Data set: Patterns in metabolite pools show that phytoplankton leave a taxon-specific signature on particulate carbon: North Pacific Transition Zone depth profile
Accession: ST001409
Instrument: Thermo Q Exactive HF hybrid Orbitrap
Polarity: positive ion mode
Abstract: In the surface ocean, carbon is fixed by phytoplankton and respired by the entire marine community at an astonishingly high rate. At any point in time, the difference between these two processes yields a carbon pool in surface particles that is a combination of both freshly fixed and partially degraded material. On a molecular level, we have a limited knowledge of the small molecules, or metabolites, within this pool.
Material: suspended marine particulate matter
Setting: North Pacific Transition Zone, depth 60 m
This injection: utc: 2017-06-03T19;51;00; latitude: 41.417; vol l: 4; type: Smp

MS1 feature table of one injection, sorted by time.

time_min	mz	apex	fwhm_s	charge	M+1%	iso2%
6.10	203.129	3.3e4	10	-	-	-
6.11	122.060	3.6e4	22	-	-	-
6.13	95.086	4.2e4	49	-	-	-
6.13	100.051	3.7e4	23	-	-	-
6.14	183.113	4.4e4	51	-	-	-
6.14	230.103	3.7e4	26	-	-	-
6.16	192.123	9.4e4	30	-	-	-
6.16	238.119	3.7e4	38	-	-	-
6.16	126.055	3.5e4	28	-	-	-
6.16	242.284	3.5e4	12	-	-	-
6.16	492.324	3.3e4	5	-	-	-
6.17	251.985	4.5e4	52	-	-	-
6.17	328.202	3.9e4	15	-	-	-
6.19	93.045	3.8e4	19	-	-	-
6.19	166.117	3.5e4	14	-	-	-
6.20	210.160	1.5e5	248	-	-	-
6.20	262.144	3.2e4	11	-	-	-
6.22	194.104	4.1e4	14	-	-	-
6.23	283.165	3.8e4	23	-	-	-
6.23	236.910	3.6e4	27	-	-	-
6.23	194.093	3.4e4	29	-	-	-
6.25	63.058	4.1e4	64	-	-	-
6.25	187.097	3.4e4	21	-	-	-
6.25	314.908	3.3e4	5	-	-	-
6.26	97.065	3.7e4	31	-	-	-
6.28	176.093	3.5e4	25	-	-	-
6.29	105.066	6.8e4	77	-	-	-
6.29	380.173	6.4e4	83	-	-	-
6.29	423.120	3.2e4	11	-	-	-
6.32	394.189	5.4e4	75	-	-	-
6.32	311.127	4.6e4	24	-	-	-
6.32	275.937	3.3e4	11	-	-	-
6.34	105.074	6.0e4	58	-	-	-
6.34	195.088	6.0e4	40	-	-	-
6.34	182.129	5.5e4	52	-	-	-
6.34	280.121	5.5e4	58	-	-	-
6.34	399.911	5.5e4	56	-	-	-
6.34	96.081	4.6e4	196	-	-	-
6.34	149.060	4.2e4	37	-	-	-
6.34	188.092	4.0e4	20	-	-	-
6.34	276.093	3.5e4	14	-	-	-
6.34	164.107	3.5e4	7	-	-	-
6.36	240.142	8.6e4	231	-	-	-
6.36	210.113	5.8e4	28	-	-	-
6.36	195.113	5.2e4	68	-	-	-
6.36	122.547	3.2e4	6	-	-	-
6.37	240.171	3.6e4	51	-	-	-
6.39	197.128	4.5e4	61	-	-	-
6.39	153.139	4.1e4	44	-	-	-
6.39	435.167	4.0e4	9	-	-	-
6.39	244.133	3.5e4	12	-	-	-
6.39	191.129	3.3e4	16	-	-	-
6.40	113.084	5.6e4	75	-	-	-
6.40	200.128	5.0e4	15	-	-	-
6.40	106.053	3.6e4	15	-	-	-
6.43	177.077	4.6e4	51	-	-	-
6.43	132.066	3.6e4	15	-	-	-
6.43	196.097	3.2e4	17	-	-	-
6.45	138.049	1.3e5	24	-	-	-
6.45	397.911	6.1e4	58	-	-	-
6.45	108.056	3.6e4	66	-	-	-
6.45	578.274	3.5e4	12	-	-	-
6.45	218.103	3.3e4	19	-	-	-
6.45	104.107	3.1e4	14	-	-	-
6.46	232.118	1.0e5	33	-	-	-
6.46	202.108	4.6e4	51	-	-	-
6.48	75.056	1.1e5	399	-	-	-
6.48	193.144	3.7e4	18	-	-	-
6.48	132.077	3.4e4	7	-	-	-
6.48	249.185	3.4e4	13	-	-	-
6.48	284.295	3.4e4	35	-	-	-
6.49	198.099	2.0e5	26	-	-	-
6.49	247.166	1.5e5	235	-	-	-
6.49	144.077	5.1e4	39	-	-	-
6.49	316.285	4.7e4	43	-	-	-
6.49	158.081	4.5e4	44	-	-	-
6.49	243.134	3.9e4	16	-	-	-
6.49	167.101	3.9e4	10	-	-	-
6.49	156.138	3.5e4	23	-	-	-
6.49	432.238	3.3e4	8	-	-	-
6.51	229.118	5.3e4	63	-	-	-
6.51	115.050	4.0e4	52	-	-	-
6.51	138.043	3.8e4	7	-	-	-
6.51	284.197	3.6e4	6	-	-	-
6.51	100.051	3.2e4	5	-	-	-
6.52	225.123	4.6e4	57	-	-	-
6.52	114.055	4.4e4	56	-	-	-
6.52	87.092	4.2e4	70	-	-	-
6.52	330.264	3.8e4	13	-	-	-
6.54	126.074	6.8e4	52	-	-	-
6.54	230.103	5.1e4	9	-	-	-
6.54	111.075	3.5e4	30	-	-	-
6.54	114.128	3.4e4	11	-	-	-
6.54	421.233	3.4e4	16	-	-	-
6.54	155.093	3.1e4	11	-	-	-
6.55	240.123	4.3e4	38	-	-	-
6.57	116.118	1.2e5	284	-	-	-
6.57	242.158	4.0e4	32	-	-	-
6.57	194.093	3.9e4	12	-	-	-
6.57	168.088	3.9e4	15	-	-	-
6.57	183.161	3.6e4	20	-	-	-
6.57	169.108	3.5e4	20	-	-	-
6.58	439.186	1.4e5	16	1	22	-
6.58	96.058	7.3e4	78	-	-	-
6.58	153.139	4.3e4	13	-	-	-
6.58	184.108	4.2e4	50	-	-	-
6.60	294.097	4.0e4	9	-	-	-
6.60	423.120	3.6e4	6	-	-	-
6.60	242.284	3.5e4	6	-	-	-
6.60	398.994	3.2e4	8	-	-	-
6.61	283.165	4.3e4	6	-	-	-
6.61	154.061	3.6e4	21	-	-	-
6.63	455.189	7.7e4	10	-	-	-
6.63	71.061	3.8e4	24	-	-	-
6.64	224.128	1.8e5	22	-	-	-
6.64	73.077	7.7e4	4	-	-	-
6.64	261.160	5.4e4	176	-	-	-
6.66	146.106	4.9e4	17	-	-	-
6.66	229.101	3.9e4	15	-	-	-
6.67	540.213	4.8e4	13	-	-	-
6.67	112.061	3.5e4	6	-	-	-
6.69	159.028	5.8e4	22	-	-	-
6.69	179.118	5.2e4	57	-	-	-
6.69	131.162	5.1e4	37	-	-	-
6.70	238.107	1.8e5	23	-	-	-
6.70	94.546	1.1e5	48	-	-	-
6.70	658.250	6.6e4	37	-	-	-
6.70	249.123	5.3e4	46	-	-	-
6.70	422.184	5.2e4	72	-	-	-
6.70	143.067	4.8e4	52	-	-	-
6.70	284.197	3.2e4	6	-	-	-
6.72	414.989	1.7e5	35	-	-	-
6.72	550.709	1.1e5	11	-	-	-
6.72	275.143	4.6e4	68	-	-	-
6.73	76.248	1.7e5	9	-	-	-
6.73	539.712	8.9e4	39	-	-	-
6.75	235.081	9.7e4	315	-	-	-
6.75	211.144	7.1e4	88	-	-	-
6.75	259.255	6.1e4	21	-	-	-
6.76	250.051	1.9e5	115	-	-	-
6.76	227.513	7.9e4	10	-	-	-
6.76	332.185	4.4e4	7	-	-	-
6.78	493.058	9.9e4	18	-	-	-
6.78	374.114	6.5e4	15	-	-	-
6.78	166.083	5.1e4	31	-	-	-
6.78	214.127	5.0e4	43	-	-	-
6.78	225.123	4.8e4	5	-	-	-
6.79	168.150	1.7e5	28	-	-	-
6.79	358.018	9.8e4	16	-	-	-
6.79	339.621	8.0e4	13	-	-	-
6.79	656.754	5.6e4	11	-	-	-
6.81	76.027	1.8e5	20	-	-	-
6.81	76.125	1.2e5	12	-	-	-
6.81	76.059	6.0e4	12	-	-	-
6.82	713.028	2.4e5	20	-	-	-
6.82	303.997	2.0e5	18	-	-	-
6.82	294.968	1.4e5	21	-	-	-
6.82	715.024	1.3e5	13	-	-	-
6.82	519.935	1.3e5	16	-	-	-
6.82	358.887	8.9e4	17	-	-	-
6.82	413.161	8.9e4	24	-	-	-
6.82	76.061	7.1e4	7	-	-	-
6.82	385.898	6.3e4	5	-	-	-
6.82	243.593	5.7e4	8	-	-	-
6.84	431.003	2.3e5	24	-	-	-
6.84	117.102	2.2e5	17	-	-	-
6.84	329.009	1.4e5	17	-	-	-
6.84	517.937	1.3e5	26	-	-	-
6.84	551.979	1.1e5	19	-	-	-
6.84	271.953	9.7e4	21	-	-	-
6.84	153.151	9.0e4	17	-	-	-
6.84	277.151	7.0e4	7	-	-	-
6.84	188.128	6.4e4	8	-	-	-
6.84	104.107	5.7e4	34	-	-	-
6.84	305.995	5.5e4	12	-	-	-
6.84	356.279	5.1e4	10	-	-	-
6.84	582.986	4.6e4	12	-	-	-
6.84	151.281	4.5e4	11	-	-	-
6.85	301.999	2.2e5	14	-	-	-
6.85	127.073	1.6e5	14	-	-	-
6.85	245.117	1.0e5	11	-	-	-
6.85	356.020	9.8e4	18	-	-	-
6.85	413.410	8.6e4	22	-	-	-
6.85	267.088	8.2e4	17	-	-	-
6.85	269.086	7.0e4	5	-	-	-
6.85	256.300	6.3e4	97	-	-	-
6.85	399.145	3.8e4	11	-	-	-
6.87	657.255	9.9e4	61	-	-	-
6.87	227.516	7.9e4	7	-	-	-
6.87	76.029	5.6e4	10	-	-	-
6.87	60.077	5.6e4	19	-	-	-
6.87	287.163	5.4e4	20	-	-	-
6.88	578.990	2.0e5	19	-	-	-
6.88	76.111	2.0e5	4	-	-	-
6.88	76.125	1.7e5	20	-	-	-
6.88	76.041	1.2e5	4	-	-	-
6.88	464.050	7.7e4	14	-	-	-
6.88	76.138	7.4e4	16	-	-	-
6.88	510.704	6.5e4	8	-	-	-
6.88	382.200	5.5e4	44	-	-	-
6.90	208.033	2.1e5	18	-	-	-
6.90	580.988	1.8e5	18	-	-	-
6.90	242.075	1.6e5	15	-	-	-
6.90	331.008	1.6e5	14	-	-	-
6.90	553.977	1.3e5	20	-	-	-
6.90	296.966	1.3e5	20	-	-	-
6.90	329.280	7.8e4	38	-	-	-
6.90	150.666	7.3e4	15	-	-	-
6.90	163.087	3.8e4	9	-	-	-
6.91	215.064	2.6e5	17	-	-	-
6.91	60.045	2.0e5	25	-	-	-
6.91	491.061	1.6e5	17	-	-	-
6.91	151.625	7.2e4	11	-	-	-
6.91	365.159	6.3e4	23	-	-	-
6.93	427.176	5.7e4	16	-	-	-
6.93	540.711	5.2e4	11	-	-	-
6.93	330.264	4.5e4	7	-	-	-
6.93	242.284	3.8e4	10	-	-	-
6.94	461.139	1.0e5	13	-	-	-
6.94	435.167	1.0e5	7	-	-	-
6.94	472.894	5.1e4	26	-	-	-
6.96	434.168	1.7e5	49	-	-	-
6.96	522.415	8.6e4	20	-	-	-
6.96	270.148	6.9e4	13	-	-	-
6.96	447.161	6.0e4	29	-	-	-
6.96	384.109	5.9e4	20	-	-	-
6.96	236.124	5.7e4	17	-	-	-
6.97	328.624	2.0e5	29	2	41	-
6.97	323.138	1.9e5	12	-	-	-
6.97	446.168	1.4e5	22	-	-	-
6.97	266.223	7.8e4	35	-	-	-
6.97	356.889	7.7e4	22	-	-	-
6.97	237.181	7.5e4	5	-	-	-
6.97	181.155	5.9e4	6	-	-	-
6.97	243.593	5.3e4	11	-	-	-
6.97	867.340	4.7e4	5	-	-	-
6.97	445.667	4.2e4	5	-	-	-
6.97	163.133	4.1e4	17	-	-	-
6.97	120.081	3.8e4	13	-	-	-
6.99	113.048	6.5e4	10	-	-	-
6.99	134.033	5.0e4	5	-	-	-
6.99	132.138	3.7e4	17	-	-	-
7.00	223.094	1.6e5	9	-	-	-
7.00	286.148	5.4e4	18	-	-	-
7.00	99.092	4.1e4	19	-	-	-
7.02	281.150	3.3e4	8	-	-	-
7.03	244.111	6.5e4	13	-	-	-
7.03	164.118	4.4e4	22	-	-	-
7.03	143.154	3.9e4	11	-	-	-
7.05	179.093	6.1e4	20	-	-	-
7.05	169.097	5.9e4	19	-	-	-
7.05	85.040	5.8e4	24	-	-	-
7.05	184.108	4.5e4	13	-	-	-
7.05	145.076	3.9e4	17	-	-	-
7.05	152.118	3.8e4	15	-	-	-
7.05	168.088	3.7e4	9	-	-	-
7.05	169.073	3.3e4	9	-	-	-
7.05	166.117	3.3e4	13	-	-	-
7.06	128.082	2.4e5	28	-	-	-
7.06	225.207	1.9e5	159	-	-	-
7.06	96.058	7.7e4	28	-	-	-
7.06	163.116	6.7e4	16	-	-	-
7.06	198.112	4.6e4	20	-	-	-
7.06	182.129	4.6e4	13	-	-	-
7.06	302.138	4.6e4	23	-	-	-
7.06	225.123	4.5e4	6	-	-	-
7.06	142.123	4.5e4	17	-	-	-
7.06	202.108	4.4e4	16	-	-	-
7.06	156.102	4.3e4	20	-	-	-
7.06	211.144	4.1e4	26	-	-	-
7.06	105.045	4.0e4	7	-	-	-
7.08	151.035	9.5e4	16	-	-	-
7.08	295.117	7.9e4	72	-	-	-
7.08	154.072	6.1e4	15	-	-	-
7.08	339.621	5.9e4	13	-	-	-
7.08	123.055	5.3e4	18	-	-	-
7.08	219.124	4.7e4	21	-	-	-
7.08	216.124	4.6e4	17	-	-	-
7.08	177.113	4.3e4	24	-	-	-
7.08	167.118	3.6e4	17	-	-	-
7.08	196.144	3.3e4	18	-	-	-
7.08	183.161	3.3e4	16	-	-	-
7.08	242.158	3.3e4	12	-	-	-
7.08	294.097	3.1e4	8	-	-	-
7.09	150.066	5.3e4	25	-	-	-
7.09	396.169	3.4e4	13	-	-	-
7.11	90.056	4.7e4	16	-	-	-
7.11	102.034	3.8e4	6	-	-	-
7.12	115.087	3.5e4	14	-	-	-
7.14	142.086	1.2e5	25	-	-	-
7.14	107.090	7.7e4	17	-	-	-
7.14	280.263	7.5e4	18	-	-	-
7.14	278.211	7.3e4	28	-	-	-
7.14	179.054	4.5e4	11	-	-	-
7.14	867.340	3.4e4	7	-	-	-
7.15	130.123	5.8e4	106	-	-	-
7.15	72.045	5.6e4	21	-	-	-
7.15	181.097	5.5e4	26	-	-	-
7.15	214.119	3.5e4	11	-	-	-
7.15	164.093	3.3e4	10	-	-	-
7.17	126.091	5.9e4	19	-	-	-
7.17	100.059	4.5e4	18	-	-	-
7.17	212.895	4.4e4	22	-	-	-
7.17	165.077	4.0e4	19	-	-	-
7.17	301.176	3.7e4	15	-	-	-
7.17	218.103	3.6e4	7	-	-	-
7.17	226.180	3.4e4	7	-	-	-
7.19	127.062	1.1e5	20	-	-	-
7.19	228.196	7.7e4	30	-	-	-
7.19	312.910	6.3e4	18	-	-	-
7.19	96.045	6.2e4	23	-	-	-
7.19	109.102	4.3e4	16	-	-	-
7.19	131.162	4.3e4	10	-	-	-
7.19	128.107	4.1e4	5	-	-	-
7.19	137.107	3.9e4	13	-	-	-
7.19	193.002	3.8e4	12	-	-	-
7.19	288.144	3.4e4	11	-	-	-
7.19	237.123	3.3e4	6	-	-	-
7.19	89.035	3.1e4	9	-	-	-
7.20	282.279	2.7e5	22	-	-	-
7.20	130.086	2.0e5	24	-	-	-
7.20	205.109	4.9e4	22	-	-	-
7.20	115.050	4.5e4	17	-	-	-
7.20	137.082	4.4e4	16	-	-	-
7.20	297.160	3.8e4	18	-	-	-
7.20	102.075	3.8e4	14	-	-	-
7.20	105.034	3.6e4	7	-	-	-
7.20	208.108	3.5e4	7	-	-	-
7.20	199.181	3.4e4	15	-	-	-
7.22	382.082	1.0e5	11	-	-	-
7.22	251.991	9.6e4	18	-	-	-
7.22	87.100	8.1e4	14	-	-	-
7.22	192.123	7.3e4	16	-	-	-
7.22	277.088	6.9e4	30	-	-	-
7.22	229.118	6.6e4	31	-	-	-
7.22	91.055	6.3e4	24	-	-	-
7.22	167.082	5.6e4	20	-	-	-
7.22	180.102	5.2e4	17	-	-	-
7.22	190.050	4.5e4	6	-	-	-
7.22	96.081	4.5e4	23	-	-	-
7.22	148.039	4.4e4	14	-	-	-
7.22	279.159	4.3e4	19	-	-	-
7.22	215.103	3.8e4	15	-	-	-
7.22	332.186	3.4e4	15	-	-	-
7.22	262.165	3.4e4	7	-	-	-
7.23	296.046	2.3e5	21	-	-	-
7.23	578.274	7.0e4	26	-	-	-
7.23	98.061	6.2e4	21	-	-	-
7.23	85.077	6.2e4	9	-	-	-
7.23	140.118	5.5e4	23	-	-	-
7.23	313.044	5.3e4	20	-	-	-
7.23	91.030	4.9e4	24	-	-	-
7.23	163.087	4.9e4	16	-	-	-
7.23	357.098	4.3e4	17	-	-	-
7.23	171.084	3.9e4	20	-	-	-
7.25	189.123	2.5e5	22	-	-	-
7.25	174.112	1.1e5	22	-	-	-
7.25	94.547	8.3e4	20	-	-	-
7.25	571.151	6.5e4	7	-	-	-
7.25	176.093	6.1e4	9	-	-	-
7.25	422.184	5.9e4	23	-	-	-
7.25	385.197	5.3e4	8	-	-	-
7.25	195.113	5.3e4	19	-	-	-
7.25	163.075	3.8e4	16	-	-	-
7.25	111.075	3.4e4	6	-	-	-
7.26	782.238	9.3e4	10	-	-	-
7.26	279.890	8.5e4	24	-	-	-
7.26	276.093	6.8e4	34	-	-	-
7.26	162.103	6.7e4	21	-	-	-
7.26	166.083	4.8e4	23	-	-	-
7.28	107.072	8.5e4	10	-	-	-
7.28	343.190	7.5e4	13	-	-	-
7.28	104.053	6.8e4	13	-	-	-
7.28	214.127	6.2e4	9	-	-	-
7.28	101.108	5.8e4	24	-	-	-
7.28	397.911	4.7e4	19	-	-	-
7.28	194.092	4.1e4	15	-	-	-
7.29	87.094	2.6e5	15	-	-	-
7.29	133.032	2.3e5	14	-	-	-
7.29	231.028	1.2e5	12	-	-	-
7.29	274.151	1.2e5	37	-	-	-
7.29	84.058	8.3e4	23	-	-	-
7.29	152.047	6.5e4	20	-	-	-
7.29	256.166	5.3e4	21	-	-	-
7.29	192.113	4.9e4	20	-	-	-
7.29	396.169	4.4e4	8	-	-	-
7.31	147.113	7.4e4	22	-	-	-
7.31	180.113	7.3e4	23	-	-	-
7.31	70.066	6.5e4	19	-	-	-
7.31	63.058	5.3e4	26	-	-	-
7.32	456.884	1.2e5	26	-	-	-
7.32	191.093	6.3e4	19	-	-	-
7.32	249.123	5.1e4	31	-	-	-
7.34	353.207	1.4e5	12	-	-	-
7.34	198.124	1.3e5	78	-	-	-
7.34	154.080	1.1e5	11	-	-	-
7.34	285.030	8.7e4	21	-	-	-
7.34	102.034	7.1e4	8	-	-	-
7.35	94.546	1.7e5	18	-	-	-
7.35	354.940	1.2e5	46	-	-	-
